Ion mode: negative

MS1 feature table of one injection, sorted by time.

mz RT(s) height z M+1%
100.933 734 2.4e1 - -
200.852 734 7.1e0 - -
199.810 735 1.5e1 - -
155.864 735 4.1e0 - -
125.872 736 2.5e1 - -
114.937 736 1.3e1 - -
141.868 736 9.9e0 - -
197.806 736 3.2e1 - -
162.839 737 2.3e1 - -
195.809 737 1.8e1 - -
145.932 738 6.1e0 - -
199.854 738 2.3e1 - -
162.988 738 1.0e1 - -
160.840 739 2.4e1 - -
173.874 739 9.1e0 - -
206.971 739 1.3e1 - -
270.860 739 9.1e0 - -
103.919 739 6.1e0 - -
195.812 740 2.9e1 - -
172.834 740 2.6e1 - -
199.807 740 1.6e1 - -
127.871 741 1.8e1 - -
279.169 741 8.1e0 - -
112.982 741 7.1e0 - -
325.185 741 7.1e0 - -
155.867 741 7.1e0 - -
117.928 742 3.4e1 - -
485.285 742 2.9e1 - -
199.851 742 1.4e1 - -
174.861 743 1.2e1 - -
125.926 744 1.6e1 - -
118.927 744 8.1e0 - -
144.927 744 7.1e0 - -
311.172 745 3.3e1 - -
183.016 745 7.1e0 - -
103.919 745 6.1e0 - -
742.503 746 5.1e0 - -
406.257 746 6.1e0 - -
485.276 747 3.4e1 1 35
162.839 747 2.2e1 - -
161.865 747 1.3e1 - -
141.863 747 7.9e0 - -
118.899 748 4.1e0 - -
162.984 748 1.7e1 - -
165.869 748 4.1e0 - -
160.841 749 1.8e1 - -
137.007 749 3.2e1 - -
134.891 749 3.1e1 - -
405.258 749 2.5e1 - -
125.875 749 2.4e1 - -
127.868 749 1.5e1 - -
174.860 750 1.9e1 - -
172.828 750 2.5e1 - -
312.176 750 1.2e1 - -
159.861 750 1.0e1 - -
170.835 752 2.9e1 - -
293.172 752 8.1e0 - -
178.973 753 7.9e0 - -
197.812 753 2.7e1 - -
155.864 753 4.1e0 - -
162.979 754 1.0e1 - -
208.825 754 8.1e0 - -
164.834 754 9.1e0 - -
160.843 755 2.6e1 - -
178.865 755 1.2e1 - -
118.994 755 7.1e0 - -
159.871 757 5.5e0 - -
161.872 757 1.1e1 - -
118.895 757 5.1e0 - -
195.807 758 3.3e1 - -
405.267 759 2.4e1 - -
200.850 759 1.4e1 - -
134.982 759 9.1e0 - -
162.841 759 2.2e1 - -
199.812 759 1.3e1 - -
184.857 759 5.1e0 - -
168.836 760 2.8e1 - -
486.279 760 1.5e1 - -
174.825 760 1.1e1 - -
178.869 760 3.0e0 - -
144.918 761 1.2e1 - -
141.866 761 8.1e0 - -
164.837 762 1.1e1 - -
103.917 762 6.6e0 - -
207.839 762 6.9e0 - -
137.010 763 2.9e1 - -
309.173 763 2.5e1 - -
160.841 763 2.5e1 - -
159.862 763 1.2e1 - -
325.185 763 1.0e1 - -
153.870 763 7.1e0 - -
134.892 763 3.0e1 - -
135.900 763 9.1e0 - -
163.860 763 9.1e0 - -
101.928 763 7.9e0 - -
145.934 763 6.1e0 - -
183.011 764 1.8e1 - -
118.921 764 1.2e1 - -
197.808 765 3.3e1 - -
162.838 765 1.8e1 - -
